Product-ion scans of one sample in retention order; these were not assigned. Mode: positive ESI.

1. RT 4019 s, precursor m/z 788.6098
m/z (Th),rel. int.
183.995,1.000
264.310,0.102
266.143,0.033
392.300,0.044
397.431,0.031
503.233,0.021
524.476,0.038
603.779,0.039
647.572,0.030
690.666,0.034
753.928,0.024
770.820,0.434
771.802,0.038

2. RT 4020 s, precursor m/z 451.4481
m/z (Th),rel. int.
359.438,0.045
361.391,0.032
377.396,0.181
379.443,0.030
397.395,1.000
398.131,0.048

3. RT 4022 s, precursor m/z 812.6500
m/z (Th),rel. int.
184.027,0.256
197.094,0.117
203.147,0.074
208.061,0.275
264.137,0.084
265.278,0.076
354.271,0.096
467.510,0.322
474.509,0.084
480.476,0.079
528.364,0.100
546.450,0.073
587.796,0.077
595.613,0.118
605.737,0.389
627.648,0.574
628.607,0.097
630.686,0.076
631.766,0.156
632.607,1.000
633.679,0.133
634.991,0.076
649.513,0.144
650.796,0.341
659.557,0.109
711.690,0.093
714.575,0.296
725.617,0.199
742.273,0.084
753.609,0.152
754.728,0.112
769.522,0.537
793.216,0.098
794.241,0.231
794.874,0.929
795.825,0.403

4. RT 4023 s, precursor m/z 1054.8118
m/z (Th),rel. int.
434.104,0.278
446.502,0.164
447.937,0.133
450.027,0.141
452.270,0.126
483.106,0.101
498.350,0.627
515.232,0.148
554.569,0.125
580.525,0.103
582.394,0.216
614.723,0.278
617.658,0.198
640.874,0.334
658.716,0.133
669.775,0.161
672.048,0.369
700.869,0.150
702.147,0.131
743.094,0.355
793.971,0.133
802.457,0.396
819.551,0.110
924.144,0.131
934.240,0.335
944.260,0.358
995.696,0.418
1007.445,0.910
1012.221,0.379
1016.754,0.268
1019.137,1.000
1023.958,0.318
1028.803,0.384
1037.459,0.329
1038.110,0.102
1051.046,0.278

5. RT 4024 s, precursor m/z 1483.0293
m/z (Th),rel. int.
482.336,0.106
582.671,0.117
601.755,0.144
602.837,0.284
603.782,0.457
604.763,0.451
606.685,0.320
627.609,0.131
831.770,0.113
835.722,0.128
854.721,0.140
857.854,0.170
858.703,0.138
860.345,0.152
863.632,0.147
873.620,0.095
875.457,0.222
876.672,0.474
877.496,0.970
878.517,1.000
879.568,0.898
880.488,0.653
881.694,0.387
882.641,0.099
898.493,0.093
905.723,0.320
1075.878,0.134
1077.620,0.109
1121.745,0.132
1163.841,0.218
1168.710,0.100
1342.683,0.174
1385.059,0.155
1454.630,0.317
1464.312,0.278
1465.170,0.741

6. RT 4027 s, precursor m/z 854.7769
m/z (Th),rel. int.
164.087,0.138
184.021,0.345
281.760,0.170
316.869,0.234
359.271,0.510
376.701,0.179
388.689,0.138
403.365,0.157
451.549,0.320
464.278,0.253
477.459,0.159
507.607,0.637
572.443,0.254
592.680,0.182
597.795,0.192
598.818,0.282
601.544,0.572
615.977,0.150
669.560,0.378
676.754,0.277
750.974,0.341
762.304,0.155
768.320,0.170
779.689,0.477
781.077,0.579
782.070,0.288
790.475,0.204
791.705,0.231
810.726,0.725
811.482,0.143
815.173,0.132
819.011,0.154
826.824,0.185
835.985,0.342
836.810,1.000
837.982,0.266

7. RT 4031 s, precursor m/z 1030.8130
m/z (Th),rel. int.
259.788,0.169
261.071,0.149
383.389,0.113
427.253,0.202
457.489,0.154
510.354,0.336
529.157,0.159
531.465,0.185
552.060,0.127
624.832,0.178
651.502,0.313
657.937,0.213
677.965,0.146
681.605,0.223
714.754,0.131
747.659,0.124
748.550,0.345
775.506,0.113
784.280,0.163
812.783,0.139
826.800,0.158
842.369,0.134
859.677,0.166
878.958,0.312
925.971,0.198
951.521,0.297
953.812,0.134
960.283,0.242
969.324,0.197
970.941,0.513
973.917,1.000
974.967,0.143
983.876,0.194
1012.229,0.195
1013.015,0.304
1014.235,0.169

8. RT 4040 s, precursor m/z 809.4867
m/z (Th),rel. int.
184.046,0.033
340.014,0.139
417.432,0.444
435.436,1.000
711.632,0.031
750.627,0.032
790.679,0.034
792.334,0.390

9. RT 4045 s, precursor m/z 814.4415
m/z (Th),rel. int.
94.061,0.050
95.034,0.048
120.966,0.087
164.007,0.097
184.072,0.583
187.215,0.048
217.186,0.052
433.258,0.061
455.795,0.062
673.516,0.173
814.443,1.000

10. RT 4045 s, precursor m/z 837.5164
m/z (Th),rel. int.
121.073,0.031
184.073,1.000
222.940,0.039
233.986,0.033
376.150,0.035
405.974,0.038
521.260,0.088
585.605,0.042
613.707,0.044
622.676,0.039
653.544,0.068
705.140,0.038
761.502,0.119
773.536,0.283
778.333,0.037

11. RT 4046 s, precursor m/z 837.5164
m/z (Th),rel. int.
166.914,0.131
184.075,0.426
186.992,0.102
256.862,0.101
296.279,0.160
306.860,0.155
313.385,0.165
332.092,0.354
380.275,0.096
400.715,0.070
475.969,0.090
493.416,0.493
523.063,0.166
581.402,0.084
588.282,0.222
618.948,0.087
653.725,0.125
658.815,0.649
659.902,0.070
660.872,0.084
676.901,0.230
682.704,0.109
691.760,0.089
714.752,0.221
759.409,0.211
761.585,0.461
766.588,0.106
782.973,0.227
791.799,0.661
794.681,0.410
795.769,0.562
799.491,0.079
802.560,0.134
810.885,0.217
819.821,0.232
820.805,1.000

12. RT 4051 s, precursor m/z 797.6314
m/z (Th),rel. int.
95.085,0.042
109.101,0.051
121.101,0.020
123.117,0.033
135.116,0.024
149.132,0.030
163.148,0.021
197.080,0.862
198.084,0.380
199.085,0.071
237.111,0.018
765.607,0.024
766.616,0.030
797.632,1.000

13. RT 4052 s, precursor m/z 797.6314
m/z (Th),rel. int.
197.091,1.000
198.074,0.357
199.078,0.162
259.271,0.095
282.223,0.120
355.378,0.130
454.503,0.124
513.334,0.103
544.542,0.138
551.427,0.100
558.794,0.115
561.747,0.094
580.517,0.092
592.530,0.101
599.689,0.226
601.689,0.182
612.622,0.106
613.681,0.230
617.827,0.274
618.645,0.092
645.563,0.095
646.678,0.117
662.697,0.143
671.604,0.111
701.907,0.153
713.752,0.155
715.807,0.302
718.963,0.117
727.760,0.192
728.663,0.107
729.321,0.102
754.027,0.105
755.608,0.119
765.661,0.508
766.873,0.181
779.812,0.494

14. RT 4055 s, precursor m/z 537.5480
m/z (Th),rel. int.
168.183,0.088
186.888,0.024
239.295,0.038
281.155,0.132
284.843,0.062
295.166,0.109
299.263,0.060
300.231,0.050
331.176,0.035
334.807,0.029
345.241,0.120
350.415,0.056
392.431,0.107
397.345,0.045
407.135,0.047
437.671,0.030
445.544,0.023
447.346,0.092
452.672,0.127
455.178,0.033
462.526,0.100
463.495,0.121
474.883,0.033
481.358,0.132
482.546,0.143
483.494,1.000
521.279,0.035
529.193,0.071

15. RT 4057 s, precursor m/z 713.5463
m/z (Th),rel. int.
169.196,0.055
196.119,0.045
197.036,1.000
217.140,0.053
229.184,0.062
271.064,0.058
353.423,0.049
407.336,0.045
441.391,0.054
449.501,0.070
461.477,0.074
467.405,0.061
468.439,0.045
483.406,0.060
503.537,0.093
509.620,0.050
511.524,0.060
517.584,0.142
524.589,0.053
529.564,0.114
535.492,0.058
551.631,0.050
591.533,0.051
603.349,0.150
617.553,0.103
629.681,0.067
630.658,0.057
631.516,0.090
643.706,0.055
657.394,0.079
663.627,0.046
671.612,0.048
681.742,0.157
694.863,0.099
695.736,0.213
696.564,0.053

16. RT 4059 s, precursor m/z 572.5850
m/z (Th),rel. int.
173.004,0.082
219.756,0.215
247.270,0.143
263.271,0.295
277.245,0.578
285.180,0.487
290.107,0.122
293.822,0.083
357.441,0.095
379.344,0.418
380.848,0.112
382.936,0.127
406.273,0.302
407.370,0.126
430.441,0.402
432.350,0.076
463.774,0.247
465.359,0.096
489.528,0.230
503.561,0.421
546.016,0.224
554.647,0.589
555.579,1.000
561.710,0.121

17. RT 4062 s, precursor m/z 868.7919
m/z (Th),rel. int.
341.275,0.054
348.962,0.065
410.454,0.077
426.893,0.098
433.526,0.309
434.386,0.127
497.140,0.053
500.200,0.139
510.396,0.072
523.620,0.061
549.437,0.090
603.656,0.189
604.787,0.114
612.564,0.109
625.696,0.135
633.457,0.065
663.126,0.053
674.586,0.086
685.529,0.231
746.067,0.069
747.949,0.058
750.665,0.074
754.772,0.098
758.274,0.050
784.038,0.176
789.569,0.398
798.695,0.057
809.344,0.070
810.881,0.273
813.629,0.162
822.953,0.136
825.264,0.183
834.308,0.058
850.917,1.000
851.702,0.192
855.562,0.276

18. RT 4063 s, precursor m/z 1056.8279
m/z (Th),rel. int.
221.878,0.082
237.095,0.058
429.234,0.122
430.274,0.147
451.191,0.109
454.277,0.066
504.589,0.180
522.281,0.192
528.457,0.088
578.784,0.068
651.419,0.110
662.393,0.056
684.956,0.087
741.030,0.089
750.628,0.090
753.058,0.076
774.616,0.144
792.758,0.161
794.682,0.073
819.129,0.063
871.728,0.108
874.025,0.093
914.659,0.064
954.542,0.197
970.318,0.069
982.665,0.190
993.414,0.070
996.984,0.369
997.869,0.511
999.366,0.053
1001.046,0.115
1013.910,0.164
1015.142,0.110
1021.075,0.097
1039.210,1.000
1039.987,0.068

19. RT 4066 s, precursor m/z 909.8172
m/z (Th),rel. int.
257.077,0.019
488.668,0.018
535.438,0.036
559.414,0.022
584.034,0.021
585.444,0.023
586.577,0.026
597.497,0.030
612.736,0.024
625.715,0.034
630.162,0.034
636.432,0.027
639.448,0.025
657.381,0.038
674.719,0.023
686.378,0.034
740.368,0.021
752.858,0.019
759.610,0.026
779.726,0.037
783.648,0.034
812.113,0.033
823.844,0.025
836.908,0.031
841.894,0.036
852.038,0.036
866.752,0.034
867.910,0.046
871.956,0.024
873.868,0.027
875.423,0.018
881.679,0.191
890.857,0.064
891.987,0.222
893.011,0.051
909.807,1.000

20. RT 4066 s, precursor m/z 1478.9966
m/z (Th),rel. int.
95.085,0.069
97.101,0.032
109.101,0.047
121.101,0.042
135.116,0.036
176.992,0.034
195.002,0.023
247.241,0.021
256.958,0.110
265.252,0.062
274.968,1.000
275.972,0.049
577.516,0.039
578.519,0.033
601.517,0.204
602.520,0.173
603.533,0.186
604.535,0.174

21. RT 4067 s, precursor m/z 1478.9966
m/z (Th),rel. int.
577.557,0.051
578.555,0.038
601.584,0.379
602.568,0.149
603.587,0.375
604.641,0.160
627.657,0.046
628.666,0.032
851.542,0.158
852.575,0.084
853.471,0.031
857.617,0.056
858.626,0.020
859.577,0.058
873.529,0.032
874.549,0.038
875.534,0.998
876.553,0.560
877.551,1.000
878.569,0.514
879.557,0.027
899.606,0.028
900.599,0.052
901.539,0.183
902.556,0.079
903.714,0.020

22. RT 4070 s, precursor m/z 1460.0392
m/z (Th),rel. int.
477.430,0.140
607.531,0.193
649.892,0.133
678.193,0.129
760.664,0.148
807.711,0.141
809.809,0.190
811.375,0.158
815.757,0.253
833.585,1.000
839.738,0.156
853.594,0.166
856.904,0.203
857.537,0.153
861.800,0.274
866.713,0.135
871.584,0.167
876.441,0.215
877.493,0.319
880.646,0.159
881.584,0.348
883.582,0.340
885.650,0.132
887.734,0.147
897.586,0.277
899.537,0.809
1074.640,0.238
1100.061,0.128
1244.236,0.163
1282.935,0.159
1297.366,0.242
1304.199,0.131
1399.692,0.157
1417.121,0.135
1424.441,0.241
1441.470,0.470

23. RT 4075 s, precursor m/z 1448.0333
m/z (Th),rel. int.
575.803,0.189
577.579,0.279
597.484,0.144
598.521,0.227
635.094,0.215
798.703,0.284
823.439,0.486
825.222,0.493
827.488,0.264
833.078,0.204
845.240,0.222
848.005,0.251
848.788,0.248
849.698,0.425
850.597,0.241
851.593,0.440
852.571,0.207
853.412,0.344
855.319,0.493
856.457,0.402
871.584,0.809
872.524,1.000
873.516,0.952
874.638,0.560
875.550,0.320
882.492,0.230
897.400,0.276
898.799,0.629
899.621,0.455
900.741,0.313
1064.900,0.209
1278.906,0.250
1308.057,0.154
1430.314,0.275
1431.342,0.358
1440.261,0.214

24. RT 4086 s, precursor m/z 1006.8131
m/z (Th),rel. int.
264.297,0.097
373.421,0.108
385.391,0.230
428.507,0.238
556.193,0.169
557.453,0.102
560.621,0.132
565.811,0.125
576.711,0.138
588.596,0.478
603.612,0.100
606.643,0.121
610.922,0.121
616.601,0.565
621.041,0.096
624.533,0.103
653.793,0.208
673.811,0.154
733.477,0.160
750.709,0.129
768.347,0.517
783.801,0.108
884.155,0.103
888.092,0.162
889.988,0.138
916.881,0.088
932.655,0.123
949.835,0.184
951.848,0.491
958.955,0.108
968.479,0.155
970.880,0.192
976.845,0.103
988.038,0.579
989.059,1.000
989.881,0.117

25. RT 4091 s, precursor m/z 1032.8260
m/z (Th),rel. int.
262.216,0.150
353.230,0.102
433.217,0.096
557.203,0.107
588.644,0.657
604.813,0.143
606.689,0.278
611.557,0.138
614.600,0.670
615.531,0.154
616.653,0.836
618.818,0.087
632.552,0.347
634.817,0.281
670.401,0.143
697.402,0.174
753.578,0.200
767.573,0.115
769.882,0.181
793.491,0.092
835.334,0.181
849.005,0.193
864.873,0.118
870.554,0.100
933.442,0.123
967.727,0.120
969.322,0.200
972.708,1.000
973.984,0.148
977.941,0.135
986.188,0.146
990.065,0.206
991.333,0.196
1008.654,0.148
1014.342,0.544
1014.979,0.249

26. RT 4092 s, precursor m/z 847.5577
m/z (Th),rel. int.
311.224,0.142
325.316,0.113
339.414,0.534
353.350,0.387
367.344,0.899
381.397,0.217
395.413,0.920
407.397,0.053
409.412,0.261
410.947,0.062
423.443,1.000
425.400,0.091
437.494,0.156
451.500,0.057
453.532,0.120
467.530,0.058
479.563,0.174
481.418,0.074
493.935,0.081
495.546,0.056
507.462,0.139
521.568,0.093
535.610,0.188
549.473,0.077
563.416,0.111
583.924,0.064
591.593,0.063
593.393,0.093
595.337,0.100
635.421,0.079
662.678,0.078
775.864,0.138
809.390,0.059
822.667,0.053
829.583,0.124
830.648,0.082

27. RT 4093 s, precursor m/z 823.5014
m/z (Th),rel. int.
191.096,0.129
258.964,0.265
260.263,0.105
281.334,0.221
311.254,0.199
332.003,0.078
417.764,0.098
455.212,0.185
464.393,0.159
477.263,0.097
495.577,0.254
503.457,0.095
515.782,0.284
524.686,0.152
550.369,0.197
567.435,0.087
589.082,0.312
596.693,0.229
613.770,0.200
631.277,0.224
643.705,0.189
645.890,0.138
651.515,0.152
661.840,0.149
710.535,0.238
727.779,0.139
731.443,0.530
734.773,0.176
752.191,0.115
777.880,0.088
786.124,0.118
787.811,0.355
788.477,0.214
806.120,1.000
815.582,0.230
820.283,0.188

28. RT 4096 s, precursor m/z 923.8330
m/z (Th),rel. int.
313.867,0.080
323.187,0.089
417.230,0.137
460.473,0.175
523.497,0.080
575.877,0.089
605.502,0.112
619.578,0.133
627.574,0.247
628.584,0.105
638.785,0.178
643.249,0.225
644.352,0.074
649.575,0.476
650.590,0.084
667.658,0.138
671.552,0.122
693.850,0.102
695.745,0.206
707.599,0.120
713.330,0.088
740.901,0.085
764.954,0.110
792.500,0.095
807.810,0.108
822.377,0.100
863.780,0.185
864.755,0.229
865.824,0.084
878.047,0.120
891.898,0.182
897.214,0.092
905.176,1.000
906.111,0.541
907.113,0.150
915.752,0.217

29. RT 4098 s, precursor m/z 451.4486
m/z (Th),rel. int.
359.406,0.046
361.401,0.035
377.385,0.163
379.428,0.073
397.391,1.000

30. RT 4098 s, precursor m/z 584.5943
m/z (Th),rel. int.
143.888,0.175
148.808,0.142
185.857,0.149
220.088,1.000
252.201,0.135
297.865,0.142
300.140,0.146
308.300,0.146
335.732,0.177
424.271,0.141
432.455,0.408
554.430,0.144

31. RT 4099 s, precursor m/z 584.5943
m/z (Th),rel. int.
126.169,0.121
174.220,0.092
239.725,0.106
271.796,0.110
306.185,0.114
307.307,0.360
318.277,0.234
319.989,0.139
342.176,0.147
355.415,0.101
381.282,0.080
433.349,0.376
441.538,0.242
445.436,0.353
453.465,0.413
458.500,0.199
466.854,0.103
471.283,0.271
473.012,0.109
486.483,0.935
487.385,0.218
500.278,0.133
504.376,0.158
525.008,0.232
527.442,0.792
529.574,0.089
539.554,0.260
542.258,0.818
543.686,0.601
546.404,0.151
549.110,0.360
556.383,0.350
566.037,0.730
567.512,1.000

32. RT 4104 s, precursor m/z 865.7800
m/z (Th),rel. int.
196.932,0.134
255.026,0.189
264.272,0.269
317.209,0.347
334.866,0.098
372.947,0.178
374.791,0.122
390.764,0.111
402.286,0.139
413.014,0.167
425.364,0.221
428.296,0.121
523.024,0.131
525.450,0.107
547.797,0.123
557.690,0.171
566.967,0.266
599.692,0.154
608.979,0.168
629.447,0.142
709.848,0.144
724.392,0.220
735.880,0.114
737.126,0.153
742.704,0.359
764.028,0.204
767.755,0.129
778.723,0.219
785.424,0.103
793.999,0.124
798.785,0.113
805.257,0.226
821.820,0.185
843.113,0.502
846.894,0.166
847.941,1.000

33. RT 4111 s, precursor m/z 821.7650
m/z (Th),rel. int.
93.071,0.203
100.112,0.287
121.126,0.194
145.113,0.199
176.154,0.199
184.073,1.000
190.167,0.218
235.939,0.215
457.244,0.265
545.989,0.208
574.079,0.253
645.374,0.229
785.696,0.892

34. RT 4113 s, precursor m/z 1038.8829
m/z (Th),rel. int.
423.688,0.077
432.259,0.071
468.209,0.108
481.359,0.077
507.325,0.088
508.597,0.093
525.575,0.102
535.564,0.075
541.569,0.118
570.484,0.079
623.681,0.101
624.432,0.070
625.447,0.124
639.512,0.092
649.668,0.090
654.642,0.113
681.628,0.082
751.616,0.224
841.711,0.086
887.109,0.089
891.840,0.103
897.939,0.166
939.310,0.087
951.855,0.113
961.891,0.071
976.106,0.194
979.175,0.233
980.769,0.086
985.951,0.104
1004.039,0.496
1011.080,0.155
1020.156,0.140
1020.991,1.000
1021.907,0.141
1023.035,0.109
1030.180,0.078

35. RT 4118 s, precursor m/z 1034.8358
m/z (Th),rel. int.
264.258,0.133
265.310,0.029
356.679,0.029
383.141,0.133
401.255,0.358
463.305,0.032
504.574,0.033
588.555,0.037
599.625,0.027
602.750,0.049
603.640,0.030
604.685,0.148
616.662,1.000
618.725,0.098
627.563,0.032
634.072,0.064
634.802,0.419
705.477,0.029
706.610,0.051
729.754,0.050
730.560,0.036
731.487,0.067
756.586,0.040
768.572,0.103
769.692,0.137
770.678,0.033
779.464,0.027
808.248,0.030
851.766,0.033
865.890,0.026
872.832,0.031
977.991,0.031
998.018,0.028
1016.224,0.130
1017.042,0.119
1017.897,0.040

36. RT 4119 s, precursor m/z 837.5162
m/z (Th),rel. int.
340.006,0.114
341.102,0.023
445.532,0.131
446.514,0.531
463.537,0.318
464.518,1.000
651.584,0.022
652.901,0.021
653.601,0.265
654.279,0.024
761.634,0.108
791.602,0.194
820.554,0.072
821.496,0.221

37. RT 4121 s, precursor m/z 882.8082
m/z (Th),rel. int.
128.901,0.195
172.859,0.246
184.073,0.413
243.889,0.242
278.939,0.609
534.413,0.286
572.208,0.257
625.218,0.240
627.219,0.213
645.833,0.219
795.484,1.000
826.243,0.230
854.811,0.227

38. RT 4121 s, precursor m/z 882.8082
m/z (Th),rel. int.
199.924,0.152
220.080,0.446
234.257,0.213
328.280,0.297
345.232,0.209
421.512,0.110
460.461,0.190
479.653,0.178
483.743,0.114
515.250,0.278
527.528,0.201
539.532,0.182
553.093,0.127
561.615,0.209
565.559,0.119
601.693,0.150
628.298,0.376
656.688,0.212
665.087,0.178
693.393,0.237
714.825,0.262
737.689,0.373
738.498,0.215
755.589,0.129
795.570,0.377
821.089,0.160
823.324,0.114
827.067,0.559
856.692,0.239
860.447,0.435
863.908,0.547
864.797,0.654
865.525,0.324
867.713,0.141
871.037,0.253
874.260,1.000

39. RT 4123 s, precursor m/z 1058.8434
m/z (Th),rel. int.
264.214,0.079
411.405,0.046
478.449,0.192
496.395,0.065
506.348,0.049
520.435,0.077
614.749,0.089
631.769,0.066
632.618,0.066
651.571,0.198
729.492,0.048
730.445,0.186
736.581,0.046
753.414,0.382
754.419,1.000
755.059,0.054
756.566,0.047
786.905,0.054
794.745,0.206
802.674,0.082
804.710,0.149
806.570,0.133
820.713,0.260
873.949,0.046
876.084,0.047
923.843,0.092
925.769,0.100
935.617,0.071
974.151,0.081
998.957,0.054
999.915,0.217
1000.977,0.090
1015.885,0.049
1023.381,0.055
1040.375,0.113
1041.143,0.218

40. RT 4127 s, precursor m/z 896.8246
m/z (Th),rel. int.
182.112,0.060
201.188,0.100
278.816,0.131
371.412,0.157
383.854,0.065
431.433,0.098
487.541,0.101
500.501,0.102
508.111,0.060
535.587,0.084
544.470,0.082
593.593,0.449
612.026,0.144
623.586,0.752
641.686,0.441
645.572,0.078
649.901,0.114
696.599,0.268
706.953,0.096
711.477,0.600
713.586,0.119
724.932,0.116
746.243,0.130
777.461,0.277
786.794,0.235
798.604,0.065
806.916,0.206
809.558,0.143
811.640,0.293
836.620,0.067
837.822,0.394
850.903,0.111
851.723,0.061
860.814,0.112
877.974,1.000
879.176,0.625

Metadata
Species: Mus musculus
Instrument: LTQ Orbitrap Velos
Material: brain cortex
Extract: MPLEx chloroform/methanol, lipid phase
Time: 6 days
Treatment: wild-type West Nile virus
Method: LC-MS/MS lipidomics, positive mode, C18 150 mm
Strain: C57BL/6J
Study: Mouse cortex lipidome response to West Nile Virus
